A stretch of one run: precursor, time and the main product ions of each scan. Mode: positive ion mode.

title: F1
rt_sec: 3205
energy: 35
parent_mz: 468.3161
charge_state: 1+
mz: [179.185,269.232,287.147,297.060,303.267,313.222,341.162,376.675,384.249,390.402,403.956,408.301,410.762,422.340,424.208,436.164,440.307,449.502,450.345,451.377,454.005,458.774]
rel: [4.5,13.8,7.6,14.4,55.7,4.6,4.7,12.7,4.6,5.5,4.5,12.3,5.6,7.6,10.2,10.5,12.9,8.2,100.0,12.5,18.2,8.0]

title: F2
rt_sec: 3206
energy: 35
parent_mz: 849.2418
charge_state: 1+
mz: [271.009,271.868,313.157,355.337,433.128,475.161,501.117,517.182,519.065,520.241,521.206,563.379,603.083,689.355,833.117]
rel: [92.0,2.5,2.3,2.4,7.7,4.7,2.4,2.7,100.0,4.2,2.7,2.4,7.8,2.3,14.7]

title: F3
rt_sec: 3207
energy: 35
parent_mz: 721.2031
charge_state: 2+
mz: [253.078,271.077,272.034,289.200,433.139,519.074,520.080,559.333,674.891,684.375,703.369,921.082]
rel: [3.9,100.0,3.4,7.7,25.5,6.6,2.5,9.5,3.2,2.1,4.6,4.0]

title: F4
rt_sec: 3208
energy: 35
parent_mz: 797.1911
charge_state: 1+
mz: [261.230,271.109,313.154,403.145,433.092,519.014,549.182,778.101,779.137]
rel: [3.9,100.0,3.8,3.4,2.1,95.3,11.7,2.2,4.0]

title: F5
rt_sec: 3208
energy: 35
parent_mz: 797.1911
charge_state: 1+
mz: [261.004,261.966,271.056,272.044,313.066,314.105,403.211,404.160,519.221,520.212,549.058,550.206,666.181,779.979]
rel: [4.2,2.1,100.0,49.8,2.7,4.0,2.4,2.2,54.8,68.1,4.9,13.3,2.2,9.2]

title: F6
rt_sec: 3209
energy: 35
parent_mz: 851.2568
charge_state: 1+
mz: [271.088,313.025,433.100,475.096,519.064,520.148,521.175,603.284,765.104,833.220]
rel: [83.2,2.0,9.6,2.7,100.0,3.5,3.0,6.3,2.8,11.4]

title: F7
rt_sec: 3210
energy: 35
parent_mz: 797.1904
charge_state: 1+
mz: [261.105,271.058,313.213,403.194,519.099,549.104,561.077,651.203,778.434,779.188]
rel: [6.9,100.0,4.8,2.9,90.8,16.6,2.1,2.5,2.3,4.8]

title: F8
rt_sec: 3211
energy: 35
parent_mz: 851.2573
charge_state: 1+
mz: [271.038,313.159,432.967,475.248,519.068,520.156,521.052,603.228,765.049,833.279]
rel: [87.3,3.1,10.2,2.5,100.0,2.4,3.2,9.0,3.1,11.3]

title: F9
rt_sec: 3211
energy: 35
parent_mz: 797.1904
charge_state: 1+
mz: [261.178,262.119,271.040,272.150,313.866,402.945,404.122,519.095,520.165,532.079,549.132,550.026,665.901,780.286]
rel: [5.3,2.4,100.0,57.8,3.3,2.0,4.4,41.2,84.6,2.8,5.8,18.4,3.4,6.8]

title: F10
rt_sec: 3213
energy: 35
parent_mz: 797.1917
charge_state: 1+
mz: [261.020,271.031,313.152,403.218,519.080,531.114,549.180,650.955,778.611,779.252]
rel: [6.2,100.0,2.3,3.7,93.2,2.4,17.5,2.1,2.9,4.2]

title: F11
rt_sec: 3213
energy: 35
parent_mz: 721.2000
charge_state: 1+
mz: [271.061,272.202,289.143,433.096,519.208,520.202,558.492,559.405,588.214,596.521,615.394,634.153,675.045,677.267,685.397,692.919,702.348,703.351]
rel: [100.0,6.2,10.6,20.9,4.2,5.4,6.4,7.4,2.6,2.4,2.2,2.1,3.9,3.0,3.1,3.3,10.2,7.7]

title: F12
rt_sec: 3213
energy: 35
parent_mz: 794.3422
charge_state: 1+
mz: [253.116,271.075,272.151,436.891,519.274,519.940,546.175,566.276,570.260,602.393,617.975,625.771,651.303,674.232,712.668,740.030,743.970,758.287,758.926,762.356,776.077,778.172]
rel: [9.6,52.4,41.1,7.8,45.2,83.7,8.4,6.9,8.8,13.5,7.3,6.9,6.0,7.4,11.0,12.2,18.7,10.8,8.5,8.0,100.0,10.6]

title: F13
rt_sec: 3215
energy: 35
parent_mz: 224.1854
mz: [164.062,178.117,182.936,196.118,206.247,207.061,208.077]
rel: [2.3,4.8,19.1,4.9,16.1,100.0,7.4]

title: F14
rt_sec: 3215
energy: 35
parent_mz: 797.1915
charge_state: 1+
mz: [261.120,261.893,271.073,272.069,278.879,313.121,403.078,519.141,520.112,532.212,549.009,550.103,572.452,622.235,652.002,664.259,665.986,766.857,779.203,780.241]
rel: [4.3,3.3,100.0,59.3,2.0,3.3,4.5,49.4,96.5,3.6,7.9,16.9,2.1,2.0,3.2,2.5,4.6,3.0,3.5,12.2]

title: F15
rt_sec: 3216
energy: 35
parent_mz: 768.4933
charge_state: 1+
mz: [265.099,283.172,308.952,367.037,380.801,384.291,385.311,411.097,425.033,429.203,442.186,455.119,468.984,473.144,485.044,486.249,513.290,557.024,710.342,713.870,724.173,736.267]
rel: [29.4,28.4,22.7,50.9,48.4,29.9,53.0,100.0,74.1,56.0,43.4,76.6,98.1,40.1,78.4,25.1,37.9,27.7,22.1,38.8,21.9,26.3]

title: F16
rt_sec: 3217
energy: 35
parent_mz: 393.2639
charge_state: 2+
mz: [221.184,265.103,278.993,319.121,322.295,323.032,338.799,353.185,357.180,358.208,367.061,371.273,375.203,376.181,381.269,385.387,402.253,410.970,432.388,446.253,490.344,656.376]
rel: [9.4,11.1,11.0,9.9,9.0,22.9,10.1,10.5,13.4,66.3,66.8,10.5,73.1,10.3,11.4,9.0,100.0,30.0,27.9,53.1,39.2,10.8]

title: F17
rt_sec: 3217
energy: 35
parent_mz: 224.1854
mz: [164.075,177.960,182.971,196.092,206.172,207.126,208.152]
rel: [3.4,3.1,20.1,4.7,12.9,100.0,5.7]

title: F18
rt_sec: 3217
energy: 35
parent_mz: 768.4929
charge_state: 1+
mz: [237.102,265.085,279.062,297.226,309.166,323.136,367.088,371.338,380.969,385.098,398.307,411.015,425.071,429.174,454.947,469.090,473.192,484.992,714.389,732.059,736.310,750.058]
rel: [10.6,29.9,14.9,11.0,26.7,31.6,100.0,18.0,20.7,62.2,15.4,61.8,60.1,47.2,27.7,32.2,36.5,47.6,8.9,19.5,16.4,49.9]

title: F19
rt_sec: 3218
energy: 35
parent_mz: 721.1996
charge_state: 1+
mz: [271.088,284.357,289.225,415.262,425.515,433.173,519.128,519.927,541.422,558.493,559.249,571.467,589.081,617.423,654.756,674.945,677.121,684.266,693.142,694.143,702.148,703.505]
rel: [100.0,3.0,6.9,3.6,3.0,24.3,4.5,2.6,2.6,9.7,8.1,3.0,6.4,3.0,2.7,4.0,4.0,5.4,3.2,3.0,4.9,11.1]

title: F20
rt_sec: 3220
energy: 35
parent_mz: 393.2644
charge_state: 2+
mz: [132.937,177.107,221.059,224.067,226.084,265.203,294.585,309.217,323.147,341.176,344.923,358.287,361.721,367.053,371.386,375.176,381.323,384.191,402.256,410.863,446.309,523.018]
rel: [19.7,27.0,17.5,18.8,14.5,23.5,18.8,20.1,28.8,24.8,29.2,87.0,14.5,56.5,18.3,100.0,15.7,71.7,82.1,22.5,26.7,21.0]

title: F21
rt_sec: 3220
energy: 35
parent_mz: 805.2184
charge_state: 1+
mz: [271.101,313.181,367.141,433.124,501.139,519.075,539.256,557.181,561.216,719.128,787.342]
rel: [71.6,2.6,3.0,6.4,2.9,100.0,2.7,20.3,2.8,3.8,3.8]

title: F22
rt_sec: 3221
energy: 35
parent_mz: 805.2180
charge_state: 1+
mz: [271.072,313.240,433.104,475.271,519.174,539.148,557.198,787.303]
rel: [70.2,2.1,7.6,3.4,100.0,2.2,19.3,3.0]

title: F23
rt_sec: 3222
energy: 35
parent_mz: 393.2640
mz: [133.028,240.881,257.196,280.810,295.270,310.694,315.257,317.026,323.195,324.163,335.105,336.932,340.122,358.248,362.141,363.071,365.425,367.243,371.250,375.179,376.259,379.177]
rel: [15.3,9.0,11.1,12.3,7.4,9.8,10.7,7.7,12.6,6.8,6.5,14.1,9.2,30.3,10.7,7.9,12.3,36.4,9.9,100.0,19.4,10.4]

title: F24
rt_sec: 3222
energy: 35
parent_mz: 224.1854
mz: [164.054,178.103,182.873,196.048,206.145,207.034,208.134]
rel: [4.3,4.3,31.5,4.7,12.1,100.0,6.0]

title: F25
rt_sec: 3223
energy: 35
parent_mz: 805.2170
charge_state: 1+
mz: [271.057,349.301,367.236,433.176,475.217,519.122,521.182,557.210,787.120]
rel: [68.6,2.4,2.6,7.5,2.9,100.0,2.2,19.0,5.0]

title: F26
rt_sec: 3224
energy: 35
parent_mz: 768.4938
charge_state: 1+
mz: [301.172,327.205,336.757,341.128,352.918,366.948,371.303,385.256,397.187,410.916,415.260,424.908,455.014,468.957,499.089,556.264,618.339,636.342,710.469,732.140,750.435,752.156]
rel: [24.0,22.4,21.2,23.2,35.2,47.1,19.6,20.6,24.7,43.2,39.4,17.8,100.0,25.7,36.5,19.3,20.9,48.2,28.7,27.2,36.5,14.5]

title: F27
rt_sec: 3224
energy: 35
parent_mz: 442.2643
mz: [159.054,176.107,206.014,262.120,277.197,292.807,308.121,345.181,360.844,367.184,367.922,369.025,382.456,383.356,386.216,388.304,400.004,405.991,415.142,419.023,424.413,425.306]
rel: [14.4,9.9,15.5,23.8,16.6,19.0,16.7,12.2,17.8,28.6,25.9,20.5,9.9,23.7,9.5,9.0,9.4,13.3,15.5,11.7,100.0,38.1]

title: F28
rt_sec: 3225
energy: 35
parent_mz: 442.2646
mz: [214.064,220.065,240.177,246.995,251.069,267.329,280.316,292.065,295.170,296.368,297.070,317.723,334.807,361.983,372.230,374.716,401.471,406.234,412.788,415.085,424.301,425.138]
rel: [25.0,50.5,30.2,17.4,18.0,14.3,15.6,14.1,18.9,12.9,12.1,31.2,19.2,34.2,29.6,30.2,41.6,18.9,18.9,13.8,70.1,100.0]

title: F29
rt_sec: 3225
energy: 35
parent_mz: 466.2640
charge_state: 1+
mz: [179.018,233.050,251.297,276.005,284.223,287.065,295.096,302.845,304.036,313.147,337.186,357.097,377.099,403.689,405.087,412.998,422.504,423.341,438.075,448.213,449.491,457.499]
rel: [7.1,8.2,7.5,27.7,10.8,26.9,13.0,11.3,20.8,16.5,9.3,7.9,13.5,22.2,11.3,15.3,14.9,15.7,27.2,100.0,51.7,15.0]

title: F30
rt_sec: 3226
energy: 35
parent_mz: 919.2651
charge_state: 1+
mz: [271.005,301.280,304.835,382.469,433.124,451.420,453.059,475.071,487.119,519.234,521.144,560.859,563.244,617.338,705.599,728.458,739.136,745.285,862.601,875.333,888.890,901.436]
rel: [31.1,5.1,6.2,7.4,23.7,4.6,4.6,7.0,6.1,16.0,7.9,4.6,6.1,6.3,5.5,10.1,7.9,5.9,6.8,8.0,100.0,4.8]

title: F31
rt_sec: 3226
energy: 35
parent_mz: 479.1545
mz: [175.125,231.276,242.242,245.142,289.011,298.308,301.334,317.177,331.061,339.134,357.286,393.385,409.091,419.335,434.178,435.334,446.027,447.272,452.174,460.499,461.193,462.940]
rel: [15.3,22.4,13.6,16.0,16.2,12.8,14.9,19.5,20.4,11.5,12.8,17.3,13.5,19.2,12.9,100.0,11.6,25.0,15.3,41.9,60.3,16.7]

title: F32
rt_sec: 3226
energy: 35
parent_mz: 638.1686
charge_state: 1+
mz: [255.055,256.118,257.137,258.174,301.077,302.179,323.166,390.180,418.025,419.008,503.107,504.154,505.043,506.140,552.172,556.165,584.987,620.112,620.895]
rel: [52.4,73.4,35.8,21.3,2.4,3.8,2.6,2.0,4.5,5.7,7.0,24.8,41.5,100.0,4.6,2.3,5.8,7.4,3.0]

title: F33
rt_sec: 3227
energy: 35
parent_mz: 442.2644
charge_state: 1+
mz: [147.183,167.078,231.243,231.870,268.093,295.276,311.056,331.337,335.252,338.393,367.804,369.029,379.376,384.272,399.296,402.145,407.299,419.171,424.217,425.182,428.291,431.467]
rel: [10.6,16.9,8.6,11.1,12.3,18.4,10.5,11.6,10.7,14.4,28.9,25.9,9.6,12.8,28.6,9.1,13.2,14.2,100.0,32.4,18.4,9.5]

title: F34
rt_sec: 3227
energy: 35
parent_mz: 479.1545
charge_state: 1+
mz: [226.961,249.155,256.055,301.311,311.008,316.955,325.981,335.123,347.174,355.149,365.234,375.135,377.236,391.150,421.082,422.900,435.249,436.410,447.292,448.985,453.849,461.343]
rel: [15.1,17.5,11.4,22.9,12.8,43.9,12.6,12.7,41.4,14.1,16.9,10.8,12.2,23.5,17.4,24.6,40.8,12.1,33.6,35.6,18.7,100.0]

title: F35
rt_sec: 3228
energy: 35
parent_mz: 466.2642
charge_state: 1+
mz: [221.131,228.128,263.330,269.123,279.024,287.222,295.202,303.141,304.171,307.881,328.124,332.228,367.440,408.463,417.457,420.458,422.509,441.996,446.340,448.238,449.138,451.204]
rel: [25.4,11.8,15.8,51.4,14.0,25.9,26.9,18.3,100.0,17.7,10.2,10.8,14.5,22.1,21.5,36.6,23.6,13.5,20.0,79.6,19.2,11.3]

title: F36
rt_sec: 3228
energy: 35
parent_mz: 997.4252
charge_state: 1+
mz: [301.149,346.189,367.130,368.910,415.061,432.976,489.222,595.323,673.364,697.648,715.975,770.186,798.120,821.539,835.192,876.867,881.419,917.239,952.781,974.511,979.161,983.526]
rel: [5.5,7.2,5.1,4.3,8.5,54.5,4.7,8.3,8.9,5.2,6.0,10.2,7.6,5.9,100.0,7.6,4.4,50.0,25.4,6.4,14.9,14.6]

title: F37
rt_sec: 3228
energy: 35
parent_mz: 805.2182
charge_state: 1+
mz: [271.040,272.049,273.061,418.470,433.069,441.447,476.117,477.207,493.170,519.214,520.118,521.233,559.294,567.221,592.330,643.129,645.140,763.117,771.087,775.118,788.458,789.327]
rel: [100.0,65.2,22.4,7.6,24.5,8.0,21.2,13.2,7.0,45.0,44.9,66.7,17.6,7.6,12.2,24.5,24.5,16.7,11.1,10.0,21.4,56.7]

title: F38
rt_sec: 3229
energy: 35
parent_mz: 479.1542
mz: [271.140,317.217,331.182,347.378,375.003,378.039,381.358,391.182,393.480,416.724,419.987,424.436,433.202,443.346,447.251,448.947,451.275,460.445,461.431,462.261,464.252,470.438]
rel: [12.3,70.0,39.3,29.5,13.8,10.8,11.8,14.0,15.3,38.9,14.3,11.9,12.8,23.1,15.2,22.2,21.2,48.7,100.0,19.3,32.9,15.3]

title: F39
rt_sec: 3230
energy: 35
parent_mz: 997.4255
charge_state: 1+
mz: [367.658,379.291,403.230,433.067,467.423,518.916,520.732,580.465,607.194,608.170,673.285,773.128,817.588,835.186,846.931,909.254,910.590,916.556,947.365,953.626,961.212,979.378]
rel: [4.9,3.9,10.0,35.0,4.6,9.2,8.7,3.6,3.1,9.5,14.0,4.3,3.1,100.0,8.4,4.7,7.2,14.6,3.3,8.7,3.3,26.0]

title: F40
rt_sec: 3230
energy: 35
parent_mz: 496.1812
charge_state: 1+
mz: [176.159,215.273,271.095,309.271,331.293,349.401,373.390,403.196,412.399,416.331,423.357,428.819,445.255,450.343,452.676,459.828,464.188,478.282,479.129,480.577,482.385,487.283]
rel: [9.3,9.3,45.1,15.6,28.2,14.1,21.4,14.6,13.4,9.4,16.0,11.3,9.3,11.2,36.9,16.8,31.2,100.0,23.9,19.1,9.7,25.3]

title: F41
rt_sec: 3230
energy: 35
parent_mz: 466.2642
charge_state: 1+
mz: [161.013,210.914,234.022,252.315,280.184,286.894,293.951,297.372,299.799,345.305,376.457,377.742,382.943,390.099,409.316,430.300,438.075,448.144,449.227,452.374,456.761,458.181]
rel: [25.1,32.7,22.1,25.1,22.2,100.0,23.0,22.1,20.3,29.1,32.0,22.1,30.3,27.3,27.8,38.2,44.6,86.1,25.2,45.0,65.3,27.1]

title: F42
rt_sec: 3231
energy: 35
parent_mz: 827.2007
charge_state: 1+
mz: [258.232,261.093,271.091,286.122,301.179,433.285,463.072,505.202,513.268,519.024,531.235,549.156,561.055,579.251,651.439,681.196,741.089,783.328,808.257,809.310]
rel: [4.6,2.8,21.8,4.9,60.6,2.5,7.3,4.7,2.3,27.1,2.0,100.0,2.8,6.1,2.6,5.5,6.8,3.6,3.0,6.7]

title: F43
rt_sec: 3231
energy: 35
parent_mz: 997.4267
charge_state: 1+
mz: [349.064,403.267,433.261,441.528,466.036,481.163,519.166,555.338,611.405,621.106,635.484,673.239,696.908,778.333,796.756,799.877,810.341,819.395,835.077,909.012,916.171,979.359]
rel: [23.4,23.0,100.0,6.7,13.4,14.9,28.6,19.6,16.7,34.6,12.3,43.7,7.7,11.1,9.1,12.4,10.2,8.1,62.1,20.8,22.5,34.4]

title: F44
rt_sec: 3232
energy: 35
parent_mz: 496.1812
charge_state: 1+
mz: [230.017,231.128,271.135,273.209,275.923,312.943,315.125,318.088,331.209,331.997,347.357,375.266,386.789,398.396,450.264,452.282,453.014,460.292,463.898,464.505,478.279,479.200]
rel: [12.2,11.4,9.6,9.3,17.1,10.2,21.3,11.4,22.9,16.6,18.8,17.1,15.2,10.0,14.2,25.2,18.0,11.4,34.6,11.7,100.0,27.7]

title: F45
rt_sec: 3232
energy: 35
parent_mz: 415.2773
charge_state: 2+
mz: [132.960,177.047,220.804,258.445,265.047,279.043,280.607,309.049,322.968,327.274,341.255,353.040,367.018,371.086,388.320,397.221,402.275,432.432,446.295,476.392,490.373,534.253]
rel: [13.8,15.7,8.5,7.2,10.2,12.1,5.3,11.1,34.3,5.3,9.8,12.8,38.3,13.3,10.3,30.0,61.3,12.0,100.0,4.7,89.6,41.6]

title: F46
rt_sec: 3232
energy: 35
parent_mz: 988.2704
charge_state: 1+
mz: [363.024,376.775,394.986,559.459,591.035,711.246,807.049,826.878,928.182,959.388,970.221]
rel: [14.0,42.1,15.3,33.4,19.5,15.3,29.2,13.9,14.1,47.3,100.0]

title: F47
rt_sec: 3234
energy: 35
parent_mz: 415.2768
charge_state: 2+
mz: [133.030,177.124,220.846,265.125,279.055,309.107,323.006,327.173,344.159,352.963,358.209,367.083,397.149,398.170,402.272,405.709,432.408,446.188,455.227,476.347,490.280,534.386]
rel: [22.8,17.9,7.9,10.7,14.3,18.5,27.0,7.1,7.1,13.1,10.9,49.5,24.1,5.9,79.5,7.0,11.4,100.0,5.8,8.4,68.5,39.1]

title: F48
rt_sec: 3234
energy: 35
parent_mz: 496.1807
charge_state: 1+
mz: [231.051,270.819,301.033,303.049,331.298,347.129,355.182,359.364,372.278,384.018,398.332,403.330,428.199,433.373,436.418,438.426,450.049,451.309,464.117,478.322,479.283,487.080]
rel: [22.6,10.4,8.9,9.5,22.0,14.1,7.0,9.3,9.3,8.3,10.8,43.6,7.8,9.7,9.3,19.5,7.9,11.6,39.3,100.0,12.2,12.1]

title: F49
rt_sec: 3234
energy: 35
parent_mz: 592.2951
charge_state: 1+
mz: [201.035,203.227,219.127,271.062,300.864,303.287,411.037,415.052,420.096,446.105,452.812,459.882,501.683,502.350,509.883,510.677,511.563,527.313,534.604,539.035,557.041,574.276]
rel: [37.6,16.1,99.6,16.0,17.5,16.4,86.8,14.5,14.2,31.8,19.1,22.8,32.4,17.1,16.3,66.5,50.0,14.2,13.8,33.6,51.3,100.0]

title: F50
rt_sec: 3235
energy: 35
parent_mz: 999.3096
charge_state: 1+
mz: [349.118,379.183,417.184,433.254,434.235,475.014,519.189,587.232,647.244,656.700,697.540,749.240,751.126,834.343,836.208,837.511,859.715,913.422,918.885,947.490,954.887,981.154]
rel: [16.3,11.9,10.2,8.5,9.6,11.4,100.0,8.9,7.9,7.9,9.2,6.3,38.7,19.3,28.8,11.3,19.6,9.2,6.7,27.2,14.2,48.8]

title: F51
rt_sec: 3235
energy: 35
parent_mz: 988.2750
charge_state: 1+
mz: [423.889,471.371,506.213,519.583,522.320,541.306,546.418,610.890,620.302,685.304,718.071,722.330,745.587,781.385,901.678,924.106,943.311,952.293,956.678,960.467,969.553,970.369]
rel: [65.9,56.1,46.2,78.1,46.4,97.6,48.9,51.7,41.4,51.2,34.6,36.6,66.3,39.0,34.7,69.0,68.8,36.6,58.8,80.6,100.0,75.5]

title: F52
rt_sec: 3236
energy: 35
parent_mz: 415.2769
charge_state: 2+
mz: [133.169,174.974,177.105,221.152,265.129,278.943,309.062,323.074,327.273,353.200,358.298,367.010,371.171,380.973,388.318,396.693,397.365,402.244,432.289,446.316,490.362,534.345]
rel: [16.2,7.9,10.3,10.3,15.5,9.4,17.7,24.2,8.1,24.3,22.3,47.6,9.2,11.5,9.8,8.5,19.4,100.0,33.1,94.4,49.8,17.6]

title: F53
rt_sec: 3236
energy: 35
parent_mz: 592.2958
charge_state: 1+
mz: [201.198,219.141,271.047,309.149,327.071,411.028,449.093,463.225,483.117,501.916,510.179,510.873,515.255,518.221,539.446,543.235,547.561,556.288,557.275,574.134,574.832,582.877]
rel: [25.8,46.0,23.1,18.2,19.2,65.7,23.6,17.0,21.3,41.1,25.8,72.6,20.0,19.3,25.4,17.4,30.0,23.8,38.8,100.0,45.3,17.7]

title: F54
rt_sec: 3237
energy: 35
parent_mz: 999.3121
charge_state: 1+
mz: [321.039,337.098,403.263,421.325,433.359,467.174,519.139,543.136,551.015,651.246,675.388,699.189,743.461,751.268,817.113,819.403,835.450,900.969,915.993,963.037,965.187,981.364]
rel: [2.7,2.7,7.9,8.9,8.5,6.2,100.0,5.0,3.9,6.9,7.2,4.0,5.9,31.9,5.0,8.0,4.5,3.2,10.4,3.3,5.2,4.7]

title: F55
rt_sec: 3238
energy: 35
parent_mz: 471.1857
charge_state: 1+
mz: [165.119,176.999,186.024,213.030,253.313,266.996,273.149,305.089,309.189,325.252,333.124,339.198,371.254,396.121,398.458,425.494,427.371,430.086,434.973,446.256,453.086,454.193]
rel: [22.5,8.7,9.8,9.4,18.1,7.7,11.9,20.8,57.7,9.0,33.1,52.9,14.5,19.2,8.9,8.1,10.2,11.5,23.3,14.5,100.0,37.2]

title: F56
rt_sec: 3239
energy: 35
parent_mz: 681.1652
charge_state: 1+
mz: [286.045,301.130,433.074,463.145,505.074,549.080,595.086,663.287]
rel: [10.1,100.0,2.3,3.5,3.1,44.9,5.1,3.2]

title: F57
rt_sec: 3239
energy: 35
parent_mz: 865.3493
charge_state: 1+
mz: [258.249,271.131,313.303,397.280,415.294,433.116,519.186,549.235,685.391,703.326,733.109,829.369,847.243]
rel: [2.2,100.0,6.4,3.2,4.6,69.8,7.3,4.0,5.7,21.1,2.2,2.9,8.2]

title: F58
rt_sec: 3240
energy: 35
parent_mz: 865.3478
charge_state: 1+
mz: [271.150,283.117,297.195,379.350,397.274,415.314,433.104,519.226,548.975,617.303,685.292,703.170,847.200]
rel: [100.0,2.2,2.4,2.0,6.1,4.9,76.8,9.0,2.1,2.3,7.0,19.5,10.1]

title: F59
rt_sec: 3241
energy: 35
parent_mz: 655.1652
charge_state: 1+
mz: [207.021,249.240,271.090,272.078,273.178,287.161,291.097,329.171,351.199,353.137,369.087,395.051,413.082,431.145,449.097,491.225,522.140,588.970,600.893,611.282,636.109,637.111]
rel: [92.7,2.7,2.8,3.7,2.7,100.0,3.0,15.7,3.1,4.1,91.3,8.1,2.7,3.2,10.2,5.5,4.9,3.3,2.8,3.9,3.1,15.6]

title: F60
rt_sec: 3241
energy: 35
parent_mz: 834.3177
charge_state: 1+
mz: [272.978,301.146,309.025,327.146,417.066,435.137,445.348,451.459,452.683,453.289,471.165,489.041,581.257,586.536,599.269,617.284,635.105,653.024,784.294,790.336,802.162,816.274]
rel: [5.9,6.7,26.1,22.0,7.7,8.0,10.7,7.8,14.9,100.0,89.4,62.4,7.1,5.0,21.6,20.2,40.7,13.9,11.5,6.8,12.5,8.1]

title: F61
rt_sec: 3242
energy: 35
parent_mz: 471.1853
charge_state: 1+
mz: [155.131,165.060,281.169,283.007,299.021,303.375,309.093,320.975,327.233,330.961,333.269,338.931,371.116,406.896,409.179,411.241,425.026,427.220,452.954,453.656,454.382,464.323]
rel: [19.9,28.9,18.4,21.1,16.3,13.9,39.4,14.4,14.0,27.8,17.8,25.6,12.7,11.8,23.3,16.3,16.5,12.2,100.0,84.0,63.6,18.9]

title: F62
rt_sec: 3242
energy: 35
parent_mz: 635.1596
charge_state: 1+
mz: [255.016,301.116,387.221,417.039,459.138,503.020,549.070,616.195,617.191]
rel: [100.0,19.0,5.4,4.2,2.2,92.8,5.7,3.8,3.4]

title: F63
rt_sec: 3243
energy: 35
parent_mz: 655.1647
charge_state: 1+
mz: [207.105,272.165,273.117,287.029,291.083,329.129,333.067,350.931,369.076,395.189,431.076,449.161,491.202,522.200,619.163,636.160,637.062]
rel: [71.0,2.7,3.2,90.2,2.2,17.2,2.1,6.1,100.0,4.0,7.2,7.5,2.4,3.6,2.3,5.4,10.9]

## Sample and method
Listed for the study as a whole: Petroselinum crispum, blank sample
Acquired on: LTQ-FT (Thermo Fisher Scientific)
This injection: treatment: greenhouse grown, 34S labeled; tissue: shoot; cultivar: Paramount; organism: Petroselinum crispum
Project: LC-MS analysis of parsley
Repository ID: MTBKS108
